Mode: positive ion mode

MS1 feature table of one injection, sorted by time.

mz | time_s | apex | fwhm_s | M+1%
527.435 | 1010 | 9.1e0 | 3 | -
548.516 | 1011 | 3.9e1 | 3 | -
610.623 | 1011 | 3.8e1 | 8 | -
508.491 | 1011 | 2.3e1 | 6 | -
518.468 | 1011 | 1.6e1 | 10 | -
556.590 | 1011 | 1.4e1 | 4 | -
105.959 | 1011 | 1.2e1 | 5 | -
552.543 | 1011 | 4.3e1 | 4 | -
662.654 | 1011 | 3.9e1 | 5 | -
601.538 | 1011 | 2.9e1 | 7 | -
688.665 | 1011 | 2.9e1 | 10 | -
628.585 | 1011 | 2.7e1 | 6 | -
506.473 | 1011 | 2.1e1 | 6 | -
129.991 | 1011 | 1.8e1 | 6 | -
570.612 | 1011 | 1.4e1 | 5 | -
229.142 | 1011 | 8.1e0 | 3 | -
715.190 | 1011 | 5.1e0 | 4 | -
607.591 | 1012 | 4.3e1 | 9 | -
565.548 | 1012 | 3.7e1 | 10 | -
633.613 | 1012 | 3.4e1 | 11 | -
728.691 | 1012 | 1.6e1 | 5 | -
129.985 | 1012 | 1.2e1 | 6 | -
124.090 | 1012 | 1.0e1 | 4 | -
146.987 | 1012 | 3.4e1 | 3 | -
642.586 | 1012 | 3.3e1 | 4 | -
217.111 | 1012 | 2.4e1 | 5 | -
714.686 | 1012 | 1.6e1 | 6 | -
538.534 | 1013 | 4.5e1 | 9 | -
575.518 | 1013 | 3.7e1 | 4 | -
630.598 | 1013 | 3.3e1 | 10 | -
679.668 | 1013 | 3.0e1 | 4 | -
553.539 | 1013 | 2.5e1 | 5 | -
756.732 | 1013 | 1.1e1 | 3 | -
596.608 | 1013 | 4.7e1 | 10 | -
591.558 | 1013 | 3.6e1 | 4 | -
563.525 | 1013 | 3.0e1 | 14 | -
546.495 | 1013 | 2.5e1 | 6 | -
525.523 | 1013 | 1.7e1 | 4 | -
584.508 | 1013 | 1.7e1 | 4 | -
498.508 | 1013 | 1.7e1 | 10 | -
648.639 | 1014 | 4.7e1 | 14 | -
540.549 | 1014 | 3.7e1 | 6 | -
498.495 | 1014 | 1.9e1 | 4 | -
492.444 | 1014 | 1.8e1 | 8 | -
558.499 | 1014 | 1.6e1 | 7 | -
497.496 | 1014 | 1.1e1 | 5 | -
702.666 | 1014 | 2.6e1 | 4 | -
503.439 | 1014 | 1.6e1 | 7 | -
702.527 | 1014 | 7.6e0 | 4 | -
536.519 | 1015 | 4.0e1 | 11 | -
624.648 | 1015 | 3.8e1 | 3 | -
509.479 | 1015 | 1.7e1 | 8 | -
611.524 | 1015 | 1.4e1 | 8 | -
301.167 | 1015 | 1.4e1 | 4 | -
636.634 | 1015 | 4.8e1 | 6 | -
577.540 | 1015 | 3.3e1 | 5 | -
586.525 | 1015 | 3.2e1 | 3 | -
526.543 | 1015 | 2.8e1 | 6 | -
549.512 | 1015 | 2.7e1 | 5 | -
655.614 | 1015 | 2.2e1 | 5 | -
702.693 | 1015 | 2.1e1 | 4 | -
629.571 | 1015 | 2.1e1 | 4 | -
511.500 | 1015 | 1.5e1 | 5 | -
438.388 | 1015 | 1.3e1 | 5 | -
105.954 | 1015 | 9.2e0 | 6 | -
595.588 | 1016 | 4.1e1 | 7 | -
582.586 | 1016 | 3.7e1 | 7 | -
512.525 | 1016 | 2.7e1 | 8 | -
628.564 | 1016 | 2.6e1 | 6 | -
684.638 | 1016 | 2.6e1 | 7 | -
574.533 | 1016 | 2.5e1 | 4 | -
158.967 | 1016 | 2.0e1 | 6 | -
555.574 | 1016 | 1.9e1 | 5 | -
111.019 | 1016 | 1.8e1 | 8 | -
542.560 | 1016 | 1.8e1 | 10 | -
443.331 | 1016 | 1.6e1 | 9 | -
711.655 | 1016 | 1.1e1 | 4 | -
1143.959 | 1016 | 9.1e0 | 5 | -
593.584 | 1016 | 3.9e1 | 7 | -
273.175 | 1016 | 3.5e1 | 4 | -
579.562 | 1016 | 3.5e1 | 13 | -
600.551 | 1016 | 3.1e1 | 6 | -
534.494 | 1016 | 3.1e1 | 6 | -
651.642 | 1016 | 3.1e1 | 5 | -
700.661 | 1016 | 3.0e1 | 4 | -
136.024 | 1016 | 2.8e1 | 14 | -
672.642 | 1016 | 2.5e1 | 3 | -
560.523 | 1016 | 2.5e1 | 12 | -
726.693 | 1016 | 1.4e1 | 5 | -
690.678 | 1017 | 3.3e1 | 3 | -
522.499 | 1017 | 3.2e1 | 4 | -
182.195 | 1017 | 3.0e1 | 12 | -
686.648 | 1017 | 2.8e1 | 6 | -
589.545 | 1017 | 2.7e1 | 7 | -
572.517 | 1017 | 2.2e1 | 7 | -
631.601 | 1017 | 2.0e1 | 5 | -
414.274 | 1017 | 1.6e1 | 4 | -
667.601 | 1017 | 1.5e1 | 6 | -
632.614 | 1017 | 4.5e1 | 10 | -
721.583 | 1017 | 2.0e1 | 9 | -
511.509 | 1017 | 1.3e1 | 5 | -
658.617 | 1018 | 3.3e1 | 10 | -
623.637 | 1018 | 2.6e1 | 5 | -
597.614 | 1018 | 2.2e1 | 4 | -
556.561 | 1018 | 2.1e1 | 3 | -
595.606 | 1018 | 2.9e1 | 4 | -
158.972 | 1018 | 1.3e1 | 4 | -
124.087 | 1018 | 1.3e1 | 7 | -
560.502 | 1019 | 2.9e1 | 5 | -
540.543 | 1019 | 2.8e1 | 5 | -
543.447 | 1019 | 1.6e1 | 6 | -
722.600 | 1019 | 1.6e1 | 4 | -
443.341 | 1019 | 1.3e1 | 5 | -
677.695 | 1019 | 4.6e1 | 5 | -
193.159 | 1019 | 2.8e1 | 4 | -
374.318 | 1019 | 2.7e1 | 4 | -
102.092 | 1019 | 2.0e1 | 10 | -
683.622 | 1019 | 1.5e1 | 5 | -
663.468 | 1019 | 1.4e1 | 5 | -
284.188 | 1020 | 3.9e1 | 3 | -
599.532 | 1020 | 2.4e1 | 3 | -
609.627 | 1020 | 2.0e1 | 3 | -
221.180 | 1020 | 1.5e1 | 3 | -
249.173 | 1020 | 1.4e1 | 2 | -
573.520 | 1020 | 2.5e1 | 5 | -
567.556 | 1021 | 2.3e1 | 4 | -
522.505 | 1021 | 2.8e1 | 4 | -
740.720 | 1022 | 1.0e1 | 4 | -
522.514 | 1022 | 3.3e1 | 7 | -
661.655 | 1022 | 2.3e1 | 3 | -
589.543 | 1023 | 4.4e1 | 7 | -
690.676 | 1023 | 3.8e1 | 5 | -
684.648 | 1023 | 2.9e1 | 6 | -
584.519 | 1023 | 1.9e1 | 5 | -
482.473 | 1023 | 1.7e1 | 5 | -
480.457 | 1023 | 1.3e1 | 4 | -
537.510 | 1023 | 2.9e1 | 5 | -
621.597 | 1024 | 4.8e1 | 7 | -
577.557 | 1024 | 4.7e1 | 5 | -
642.598 | 1024 | 4.1e1 | 6 | -
628.585 | 1024 | 3.5e1 | 4 | -
495.466 | 1024 | 1.8e1 | 4 | -
530.469 | 1024 | 1.6e1 | 3 | -
541.545 | 1024 | 1.3e1 | 3 | -
171.153 | 1024 | 1.2e1 | 7 | -
500.530 | 1024 | 1.0e1 | 5 | -
112.115 | 1024 | 6.6e0 | 3 | -
538.536 | 1024 | 4.8e1 | 4 | -
182.194 | 1024 | 3.9e1 | 11 | -
226.954 | 1024 | 2.3e1 | 4 | -
157.084 | 1024 | 1.0e1 | 7 | -
524.521 | 1025 | 4.5e1 | 10 | -
603.564 | 1025 | 4.2e1 | 5 | -
560.510 | 1025 | 3.6e1 | 8 | -
534.492 | 1025 | 2.9e1 | 8 | -
532.474 | 1025 | 2.4e1 | 4 | -
518.467 | 1025 | 2.3e1 | 3 | -
173.087 | 1025 | 7.1e0 | 4 | -
688.670 | 1025 | 4.7e1 | 7 | -
540.552 | 1025 | 4.1e1 | 6 | -
561.513 | 1025 | 3.1e1 | 10 | -
525.514 | 1025 | 3.0e1 | 12 | -
419.326 | 1025 | 2.7e1 | 4 | -
703.684 | 1025 | 2.5e1 | 5 | -
577.539 | 1026 | 4.5e1 | 10 | -
567.563 | 1026 | 4.0e1 | 3 | -
1078.902 | 1026 | 1.5e1 | 5 | -
111.020 | 1026 | 1.5e1 | 5 | -
273.173 | 1026 | 4.2e1 | 9 | -
539.535 | 1026 | 3.0e1 | 4 | -
505.450 | 1026 | 2.6e1 | 8 | -
557.477 | 1026 | 2.0e1 | 3 | -
575.418 | 1026 | 1.6e1 | 4 | -
740.702 | 1026 | 1.3e1 | 6 | -
672.642 | 1027 | 4.4e1 | 7 | -
659.635 | 1027 | 3.2e1 | 4 | -
497.482 | 1027 | 1.9e1 | 5 | -
197.976 | 1027 | 1.2e1 | 4 | -
463.387 | 1027 | 9.1e0 | 5 | -
629.572 | 1027 | 3.7e1 | 13 | -
587.538 | 1027 | 3.6e1 | 4 | -
586.533 | 1027 | 2.8e1 | 4 | -
547.492 | 1027 | 2.6e1 | 5 | -
464.409 | 1027 | 1.7e1 | 5 | -
229.143 | 1027 | 1.4e1 | 4 | -
747.537 | 1028 | 3.9e1 | 4 | -
600.538 | 1028 | 3.4e1 | 7 | -
584.606 | 1028 | 2.6e1 | 5 | -
748.524 | 1028 | 2.4e1 | 4 | -
556.591 | 1028 | 2.0e1 | 6 | -
688.654 | 1028 | 4.2e1 | 2 | -
536.528 | 1028 | 3.9e1 | 4 | -
575.540 | 1028 | 3.8e1 | 4 | -
265.965 | 1028 | 2.4e1 | 5 | -
654.591 | 1028 | 2.4e1 | 4 | -
493.449 | 1028 | 1.9e1 | 5 | -
695.678 | 1028 | 1.8e1 | 3 | -
478.442 | 1028 | 1.3e1 | 2 | -
537.517 | 1029 | 4.2e1 | 7 | -
637.635 | 1029 | 3.6e1 | 6 | -
542.558 | 1029 | 2.3e1 | 4 | -
503.433 | 1029 | 1.5e1 | 5 | -
1077.887 | 1029 | 1.0e1 | 4 | -
674.647 | 1029 | 4.6e1 | 3 | -
631.591 | 1029 | 4.6e1 | 18 | -
593.582 | 1029 | 4.4e1 | 4 | -
546.494 | 1029 | 3.5e1 | 11 | -
515.436 | 1029 | 1.6e1 | 4 | -
713.226 | 1029 | 9.1e0 | 5 | -
456.451 | 1029 | 6.3e0 | 5 | -
585.528 | 1030 | 3.1e1 | 5 | -
516.451 | 1030 | 1.3e1 | 7 | -
560.519 | 1030 | 4.5e1 | 5 | -
625.644 | 1030 | 3.6e1 | 9 | -
419.324 | 1030 | 3.2e1 | 10 | -
129.990 | 1030 | 1.8e1 | 11 | -
149.934 | 1030 | 1.0e1 | 9 | -
628.581 | 1031 | 4.4e1 | 8 | -
700.646 | 1031 | 3.6e1 | 9 | -
680.675 | 1031 | 3.5e1 | 4 | -
507.463 | 1031 | 2.7e1 | 3 | -
512.525 | 1031 | 2.6e1 | 4 | -
747.728 | 1031 | 1.8e1 | 4 | -
583.478 | 1031 | 1.8e1 | 6 | -
504.455 | 1031 | 1.7e1 | 7 | -
500.524 | 1031 | 1.6e1 | 5 | -
477.410 | 1031 | 1.5e1 | 9 | -
1056.904 | 1031 | 1.0e1 | 5 | -
678.675 | 1031 | 4.7e1 | 9 | -
684.213 | 1031 | 4.3e1 | 6 | -
704.687 | 1031 | 3.8e1 | 7 | -
686.657 | 1031 | 3.6e1 | 9 | -
675.663 | 1031 | 3.0e1 | 15 | -
734.735 | 1031 | 2.6e1 | 6 | -
441.313 | 1031 | 2.5e1 | 5 | -
542.485 | 1031 | 2.5e1 | 6 | -
478.449 | 1031 | 1.4e1 | 4 | -
551.539 | 1032 | 4.8e1 | 8 | -
602.554 | 1032 | 4.7e1 | 4 | -
685.204 | 1032 | 2.9e1 | 6 | -
532.481 | 1032 | 2.8e1 | 4 | -
655.600 | 1032 | 2.8e1 | 5 | -
728.699 | 1032 | 2.7e1 | 4 | -
399.313 | 1032 | 2.5e1 | 5 | -
215.134 | 1032 | 2.2e1 | 4 | -
625.543 | 1032 | 1.9e1 | 5 | -
743.738 | 1032 | 1.4e1 | 10 | -
687.191 | 1032 | 8.1e0 | 3 | -
603.556 | 1033 | 4.5e1 | 7 | -
656.598 | 1033 | 4.0e1 | 5 | -
635.623 | 1033 | 3.9e1 | 3 | -
716.692 | 1033 | 3.1e1 | 5 | -
182.191 | 1033 | 4.5e1 | 6 | -
621.601 | 1033 | 4.3e1 | 6 | -
539.538 | 1033 | 3.6e1 | 4 | -
718.718 | 1033 | 3.4e1 | 6 | -
413.265 | 1033 | 2.7e1 | 3 | -
730.719 | 1033 | 2.4e1 | 5 | -
719.709 | 1033 | 2.2e1 | 5 | -
107.970 | 1033 | 8.6e0 | 6 | -
563.536 | 1034 | 4.5e1 | 4 | -
523.502 | 1034 | 2.7e1 | 4 | -
441.305 | 1034 | 2.3e1 | 5 | -
541.558 | 1034 | 1.8e1 | 3 | -
681.738 | 1034 | 1.2e1 | 5 | -
570.488 | 1034 | 3.1e1 | 4 | -
684.199 | 1034 | 2.7e1 | 3 | -
217.111 | 1034 | 2.6e1 | 10 | -
528.553 | 1034 | 2.5e1 | 8 | -
102.093 | 1034 | 2.2e1 | 3 | -
671.613 | 1034 | 2.1e1 | 4 | -
495.461 | 1034 | 1.5e1 | 4 | -
574.538 | 1035 | 3.9e1 | 5 | -
639.663 | 1035 | 2.9e1 | 5 | -
720.726 | 1035 | 2.8e1 | 4 | -
705.667 | 1035 | 2.6e1 | 5 | -
572.525 | 1035 | 2.1e1 | 4 | -
553.547 | 1035 | 4.2e1 | 6 | -
273.173 | 1035 | 3.7e1 | 5 | -
600.548 | 1035 | 3.7e1 | 18 | -
521.479 | 1035 | 3.4e1 | 5 | -
359.230 | 1035 | 1.7e1 | 4 | -
614.566 | 1036 | 3.9e1 | 7 | -
587.534 | 1036 | 3.6e1 | 5 | -
714.678 | 1036 | 3.0e1 | 4 | -
561.501 | 1036 | 2.8e1 | 4 | -
136.022 | 1036 | 2.5e1 | 8 | -
751.519 | 1036 | 1.7e1 | 5 | -
721.657 | 1036 | 1.6e1 | 4 | -
331.211 | 1036 | 1.1e1 | 5 | -
526.536 | 1036 | 4.1e1 | 6 | -
560.513 | 1036 | 3.7e1 | 10 | -
611.628 | 1036 | 3.5e1 | 4 | -
613.555 | 1036 | 3.0e1 | 5 | -
683.636 | 1036 | 2.4e1 | 9 | -
147.935 | 1036 | 1.6e1 | 3 | -
628.585 | 1037 | 3.9e1 | 4 | -
535.499 | 1037 | 3.6e1 | 6 | -
519.460 | 1037 | 2.6e1 | 8 | -
551.529 | 1037 | 4.3e1 | 8 | -
670.634 | 1037 | 3.8e1 | 2 | -
571.480 | 1037 | 2.4e1 | 9 | -
1077.875 | 1037 | 2.3e1 | 13 | 57
171.156 | 1037 | 1.2e1 | 4 | -
762.781 | 1037 | 1.1e1 | 4 | -
677.676 | 1038 | 3.9e1 | 9 | -
672.634 | 1038 | 3.6e1 | 4 | -
523.494 | 1038 | 3.4e1 | 5 | -
217.106 | 1038 | 2.9e1 | 7 | -
709.666 | 1038 | 1.9e1 | 8 | -
716.700 | 1038 | 3.6e1 | 3 | -
702.677 | 1038 | 3.6e1 | 4 | -
158.968 | 1038 | 2.6e1 | 14 | -
498.492 | 1038 | 2.3e1 | 4 | -
707.726 | 1038 | 2.0e1 | 3 | -
527.437 | 1038 | 1.7e1 | 6 | -
102.130 | 1039 | 4.4e1 | 6 | -
567.564 | 1039 | 3.6e1 | 8 | -
665.676 | 1039 | 3.4e1 | 4 | -
541.552 | 1039 | 2.9e1 | 7 | -
511.488 | 1039 | 2.3e1 | 6 | -
421.335 | 1039 | 1.9e1 | 5 | -
475.406 | 1039 | 1.5e1 | 5 | -
605.575 | 1039 | 4.7e1 | 16 | -
589.541 | 1039 | 4.6e1 | 7 | -
689.660 | 1039 | 3.0e1 | 4 | -
569.460 | 1039 | 1.3e1 | 4 | -
331.218 | 1040 | 1.1e1 | 5 | -
644.608 | 1040 | 4.7e1 | 3 | -
549.507 | 1040 | 4.2e1 | 5 | -
684.634 | 1040 | 2.6e1 | 6 | -
489.423 | 1040 | 1.3e1 | 3 | -
1101.933 | 1040 | 9.5e0 | 4 | -
561.523 | 1041 | 3.4e1 | 5 | -
680.693 | 1041 | 4.0e1 | 7 | -
553.557 | 1041 | 3.5e1 | 3 | -
514.530 | 1041 | 2.1e1 | 5 | -
492.453 | 1041 | 1.4e1 | 5 | -
157.080 | 1041 | 8.1e0 | 3 | -
563.529 | 1042 | 4.6e1 | 10 | -
551.534 | 1042 | 4.2e1 | 14 | -
546.501 | 1042 | 3.3e1 | 16 | -
512.507 | 1042 | 3.3e1 | 3 | -
544.489 | 1042 | 2.1e1 | 4 | -
611.523 | 1042 | 1.9e1 | 7 | -
112.092 | 1042 | 1.7e1 | 5 | -
480.441 | 1042 | 1.6e1 | 3 | -
250.186 | 1042 | 1.5e1 | 5 | -
575.529 | 1042 | 4.0e1 | 10 | -
510.498 | 1042 | 3.9e1 | 7 | -
520.481 | 1042 | 3.1e1 | 3 | -
649.654 | 1042 | 2.9e1 | 4 | -
682.662 | 1042 | 2.8e1 | 6 | -
732.731 | 1042 | 2.8e1 | 7 | -
529.449 | 1042 | 2.3e1 | 4 | -
493.453 | 1042 | 2.3e1 | 9 | -
507.465 | 1042 | 2.2e1 | 10 | -
513.518 | 1042 | 1.0e1 | 5 | -
609.609 | 1043 | 4.7e1 | 7 | -
617.581 | 1043 | 4.5e1 | 10 | -
549.520 | 1043 | 3.9e1 | 3 | -
526.528 | 1043 | 3.5e1 | 5 | -
558.501 | 1043 | 3.3e1 | 15 | -
519.457 | 1043 | 2.7e1 | 4 | -
707.693 | 1043 | 2.6e1 | 3 | -
655.591 | 1043 | 2.3e1 | 4 | -
747.727 | 1043 | 1.6e1 | 3 | -
642.595 | 1043 | 4.2e1 | 4 | -
615.540 | 1043 | 3.4e1 | 4 | -
534.506 | 1043 | 3.3e1 | 6 | -
339.356 | 1043 | 2.2e1 | 8 | -
589.554 | 1044 | 4.5e1 | 7 | -
547.501 | 1044 | 4.1e1 | 18 | -
532.497 | 1044 | 2.7e1 | 4 | -
525.522 | 1044 | 2.7e1 | 5 | -
715.692 | 1044 | 2.2e1 | 3 | -
741.725 | 1044 | 1.6e1 | 6 | -
587.533 | 1044 | 3.3e1 | 5 | -
657.611 | 1044 | 3.3e1 | 10 | -
215.130 | 1044 | 2.3e1 | 8 | -
516.457 | 1044 | 1.6e1 | 5 | -
475.395 | 1044 | 9.1e0 | 4 | -
619.592 | 1045 | 4.5e1 | 9 | -
553.548 | 1045 | 4.0e1 | 6 | -
273.175 | 1045 | 3.5e1 | 4 | -
504.451 | 1045 | 2.3e1 | 7 | -
102.092 | 1045 | 1.9e1 | 6 | -
481.449 | 1045 | 1.6e1 | 4 | -
407.339 | 1045 | 7.3e0 | 6 | -
522.501 | 1045 | 4.8e1 | 25 | -
602.558 | 1045 | 4.6e1 | 11 | -
226.959 | 1045 | 3.9e1 | 9 | -
670.622 | 1045 | 3.2e1 | 7 | -
698.666 | 1045 | 2.9e1 | 6 | -
585.500 | 1045 | 2.4e1 | 4 | -
453.432 | 1045 | 1.0e1 | 4 | -
574.536 | 1046 | 4.5e1 | 4 | -
563.529 | 1046 | 3.9e1 | 3 | -
615.569 | 1046 | 3.4e1 | 4 | -
556.573 | 1046 | 2.8e1 | 7 | -
